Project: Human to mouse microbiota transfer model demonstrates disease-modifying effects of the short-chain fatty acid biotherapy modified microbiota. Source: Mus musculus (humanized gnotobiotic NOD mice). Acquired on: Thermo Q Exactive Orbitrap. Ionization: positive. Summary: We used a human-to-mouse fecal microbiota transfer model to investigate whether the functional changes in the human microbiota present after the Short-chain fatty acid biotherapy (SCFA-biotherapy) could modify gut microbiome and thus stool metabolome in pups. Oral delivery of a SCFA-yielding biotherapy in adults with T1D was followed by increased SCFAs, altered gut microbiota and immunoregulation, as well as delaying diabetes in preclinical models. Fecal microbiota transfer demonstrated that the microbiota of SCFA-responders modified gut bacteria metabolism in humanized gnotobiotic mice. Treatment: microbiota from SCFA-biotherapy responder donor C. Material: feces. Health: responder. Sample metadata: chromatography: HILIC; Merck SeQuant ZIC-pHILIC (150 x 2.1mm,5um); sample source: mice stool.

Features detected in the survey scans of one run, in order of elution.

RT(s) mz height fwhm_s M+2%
1018 309.087 1.7e6 18 -
1018 389.192 1.5e6 16 -
1019 302.172 3.0e6 30 -
1019 277.104 1.5e6 15 -
1020 491.300 2.2e6 52 -
1020 307.250 2.1e6 52 -
1020 287.101 1.7e6 14 -
1020 420.198 1.2e6 16 -
1021 190.119 1.6e6 14 -
1021 287.143 1.5e6 27 -
1022 395.074 4.3e6 16 -
1022 233.150 1.9e6 15 -
1022 555.241 1.0e6 14 -
1023 218.125 1.9e6 16 -
1023 345.164 1.4e6 12 -
1024 363.151 1.9e6 14 -
1024 457.204 1.1e6 19 -
1024 399.225 5.7e6 17 -
1024 327.148 2.8e6 20 -
1024 379.100 2.6e6 15 -
1024 654.245 1.3e6 27 -
1024 102.128 1.2e6 26 -
1024 151.597 1.0e6 25 -
1025 279.156 3.1e6 26 -
1025 675.270 2.4e6 11 -
1026 265.130 5.1e6 22 -
1026 449.240 2.9e6 24 -
1026 323.156 1.5e6 13 -
1026 369.178 1.2e6 25 -
1026 530.251 1.0e6 14 -
1027 272.659 2.2e6 33 -
1027 544.310 2.0e6 47 -
1027 423.136 1.2e6 13 -
1028 391.147 1.2e6 18 -
1029 255.171 4.3e6 62 -
1029 319.201 3.4e6 14 -
1029 452.225 3.3e6 19 -
1029 362.168 1.9e6 23 -
1029 273.158 1.7e6 20 -
1029 319.193 1.7e6 15 -
1030 293.171 3.0e6 15 -
1030 394.194 1.0e6 10 -
1033 335.157 3.3e6 13 -
1033 391.183 1.9e6 18 -
1033 402.163 1.4e6 16 -
1033 374.119 1.1e6 16 -
1033 326.146 1.0e6 24 -
1034 147.158 1.2e6 23 -
1034 302.135 1.1e6 14 -
1034 453.208 1.1e6 43 -
1035 327.123 1.0e6 14 -
1036 222.109 3.3e6 16 -
1036 387.162 2.1e6 22 -
1036 209.140 1.2e6 17 -
1038 344.157 4.5e6 15 -
1038 277.176 2.1e6 35 -
1038 258.098 1.1e6 17 -
1039 352.114 1.3e6 13 -
1040 347.123 1.3e6 17 -
1041 278.088 1.4e6 15 -
1041 425.214 1.2e6 19 -
1042 228.051 1.2e6 14 -
1043 422.171 4.2e6 29 -
1043 204.051 2.8e6 16 -
1043 176.103 1.2e6 15 -
1044 684.256 1.1e6 40 -
1045 365.167 2.1e6 20 -
1045 463.204 1.5e6 37 -
1046 160.076 1.1e6 78 -
1047 330.094 5.7e6 16 -
1047 357.166 5.6e6 23 -
1047 400.208 4.0e6 17 -
1047 386.191 1.7e6 15 -
1047 353.114 1.3e6 15 -
1047 198.113 1.1e6 56 -
1049 178.108 2.2e6 40 -
1050 383.124 2.8e6 17 -
1051 423.174 1.0e6 24 -
1052 160.097 4.2e6 44 -
1052 299.172 2.0e6 29 -
1052 200.056 1.1e6 30 -
1054 404.215 2.4e6 24 -
1056 267.157 2.1e6 22 -
1058 277.104 2.0e6 16 -
1058 390.200 1.9e6 45 -
1060 291.155 4.4e6 34 -
1062 205.119 3.8e6 15 -
1063 206.122 1.2e6 34 -
1065 335.157 2.5e6 20 -
1066 181.134 1.5e6 47 -
1067 138.103 3.2e6 32 -
1068 391.183 2.3e6 22 -
1069 148.154 1.5e6 7 -
1070 320.146 1.0e6 24 -
1071 260.054 1.7e6 14 -
1072 262.141 1.5e6 13 -
1072 342.140 1.3e6 35 -
1072 248.077 1.2e6 17 -
1073 307.162 4.2e6 14 -
1073 237.160 2.1e6 35 -
